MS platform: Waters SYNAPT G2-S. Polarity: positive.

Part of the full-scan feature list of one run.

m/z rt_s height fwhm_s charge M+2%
592.262 371 4.5e3 17 - -
277.104 371 1.3e3 101 - -
605.231 371 1.0e3 17 - -
300.181 371 8.1e2 21 - -
528.271 376 5.5e3 17 - -
584.237 376 5.5e3 17 - -
244.154 376 4.8e3 25 - -
564.268 376 4.6e3 17 - -
568.262 376 3.7e3 17 - -
106.050 376 3.2e3 17 - -
627.289 376 1.9e3 17 - -
626.311 376 1.8e3 29 1 -
681.239 380 6.1e3 17 - -
287.237 380 4.5e3 17 - -
677.243 380 4.0e3 24 - -
697.212 380 3.8e3 21 1 -
153.041 380 3.6e3 16 - -
441.239 380 3.2e3 17 - -
421.270 380 2.7e3 21 - -
335.072 380 2.5e3 17 - -
317.063 380 2.4e3 17 - -
137.343 380 2.3e3 12 - -
363.288 380 2.3e3 21 - -
544.264 380 2.0e3 17 - -
307.676 380 1.5e3 21 - -
561.205 380 1.5e3 17 - -
705.130 380 7.1e2 25 - -
235.014 385 5.8e3 25 - -
339.288 385 4.4e3 34 1 -
635.135 385 4.0e3 16 - -
327.140 385 3.9e3 16 - -
575.124 385 3.8e3 16 - -
137.311 385 3.3e3 16 - -
581.130 385 2.8e3 16 - -
597.104 385 2.6e3 16 - -
537.168 385 2.6e3 12 - -
137.333 385 2.0e3 21 - -
781.146 385 1.3e3 46 - -
637.273 385 1.3e3 21 - -
219.035 385 1.2e3 24 - -
